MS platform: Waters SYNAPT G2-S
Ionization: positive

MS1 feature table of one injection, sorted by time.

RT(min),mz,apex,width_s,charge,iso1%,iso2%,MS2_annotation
10.38,786.4966,9.4e3,34,-,-,-,
10.38,777.5005,9.2e3,67,1,78,-,
10.38,803.5066,7.8e3,105,2,80,-,
10.38,730.4654,6.9e3,59,-,-,-,
10.38,693.4403,6.7e3,70,-,-,-,
10.38,803.0194,6.4e3,34,-,-,-,
10.38,754.9854,6.1e3,29,-,-,-,
10.38,765.9954,6.0e3,74,-,-,-,
10.38,777.0013,6.0e3,17,-,-,-,
10.38,694.4371,5.9e3,21,-,-,-,
10.38,799.1088,5.7e3,62,-,-,-,
10.47,745.4826,6.7e3,17,-,-,-,
10.47,816.5279,6.4e3,43,-,-,-,
10.47,844.5543,5.4e3,72,-,-,-,
10.47,831.1260,5.3e3,50,-,-,-,
10.47,798.7093,5.1e3,96,-,-,-,
10.53,782.4941,9.4e3,38,-,-,-,
10.53,747.4709,7.8e3,33,-,-,-,
10.53,791.5198,6.6e3,55,-,-,-,
10.53,828.0310,6.3e3,83,-,-,-,
10.53,726.4548,6.3e3,87,-,-,-,
10.53,742.4843,6.3e3,79,-,-,-,
10.53,768.3015,5.8e3,108,-,-,-,
10.53,743.9796,5.8e3,67,-,-,-,
10.53,742.2845,5.6e3,24,-,-,-,
10.53,839.0443,5.6e3,21,-,-,-,
10.53,746.4634,5.5e3,58,-,-,-,
10.53,700.4399,5.2e3,58,-,-,-,
10.61,780.5030,9.9e3,29,-,-,-,
10.61,798.5107,8.9e3,63,-,-,-,
10.61,771.4881,7.9e3,21,1,75,-,
10.61,831.5304,7.7e3,29,-,-,-,
10.61,806.0171,6.6e3,47,-,-,-,
10.61,768.4998,6.3e3,84,-,-,-,
10.61,784.1005,5.8e3,46,-,-,-,
10.61,792.9008,5.7e3,67,-,-,-,
10.61,772.2963,5.6e3,29,-,-,-,
10.61,792.7050,5.2e3,63,-,-,-,
10.61,763.6827,5.2e3,17,-,-,-,
10.61,848.3334,5.1e3,54,-,-,-,
10.67,834.5953,2.2e4,34,1,59,-,
10.67,818.5277,8.2e3,50,-,-,-,
10.67,812.5309,6.3e3,96,2,66,-,
10.67,811.5027,6.1e3,63,-,-,-,
10.67,755.0784,5.5e3,84,-,-,-,
10.67,746.2704,5.4e3,16,-,-,-,
10.67,766.8844,5.4e3,29,-,-,-,
10.67,778.2902,5.4e3,58,-,-,-,
10.67,750.4713,5.3e3,63,-,-,-,
10.73,807.5265,5.1e3,45,-,-,-,
10.81,784.5124,7.7e3,33,-,-,-,
10.81,831.5432,7.2e3,41,-,-,-,
10.81,800.5117,6.8e3,58,-,-,-,
10.81,829.5251,6.2e3,78,-,-,-,
10.81,825.1256,5.4e3,38,-,-,-,
10.87,842.5362,7.2e3,71,-,-,-,
10.95,719.4637,7.9e3,50,-,-,-,
10.95,748.8774,5.9e3,74,-,-,-,
11.01,820.5316,7.3e3,108,-,-,-,
11.01,847.5502,7.1e3,63,-,-,-,
11.01,681.4373,5.5e3,41,-,-,-,
11.09,757.4781,8.3e3,38,-,-,-,
11.09,725.4629,8.2e3,75,-,-,-,
11.09,840.5302,8.0e3,34,-,-,-,
11.09,760.4905,8.0e3,104,-,-,-,
11.09,748.4757,7.4e3,55,-,-,-,
11.09,836.5339,7.3e3,29,-,-,-,
11.09,782.4835,7.3e3,46,-,-,-,
11.09,786.5046,7.0e3,50,-,-,-,
11.09,826.5373,6.9e3,75,-,-,-,
11.09,735.4585,6.8e3,38,-,-,-,
11.09,742.4712,5.8e3,37,-,-,-,
11.09,723.4513,5.8e3,70,-,-,-,
11.09,819.5293,5.7e3,21,-,-,-,
11.09,741.4799,5.6e3,37,-,-,-,
11.09,709.4425,5.5e3,75,-,-,-,
11.09,753.2991,5.3e3,67,-,-,-,
11.09,731.2687,5.2e3,38,-,-,-,
11.15,769.5004,7.8e3,46,1,60,-,
11.15,697.4380,7.1e3,42,-,-,-,
11.15,734.4609,6.0e3,74,-,-,-,
11.15,772.4996,5.5e3,74,-,-,-,
11.21,731.4669,5.7e3,65,-,-,-,
11.21,782.2877,5.6e3,24,-,-,-,
11.21,790.4978,5.3e3,46,-,-,-,
11.29,752.4712,7.4e3,29,-,-,-,
11.29,789.5057,6.7e3,58,-,-,-,
11.29,827.5357,5.8e3,78,-,-,-,
11.29,729.4706,5.7e3,75,-,-,-,
11.29,818.5189,5.7e3,33,-,-,-,
11.29,773.4796,5.6e3,24,-,-,-,
11.35,781.4897,7.0e3,58,-,-,-,
11.35,814.5293,6.2e3,62,-,-,-,
11.35,810.5139,6.2e3,58,-,-,-,
11.35,838.5420,6.1e3,62,-,-,-,
11.35,769.4932,6.0e3,25,-,-,-,
11.35,765.4875,5.6e3,119,-,-,-,
11.35,828.5233,5.5e3,46,-,-,-,
11.44,551.3889,1.1e4,25,-,-,-,
11.44,831.5294,7.7e3,29,-,-,-,
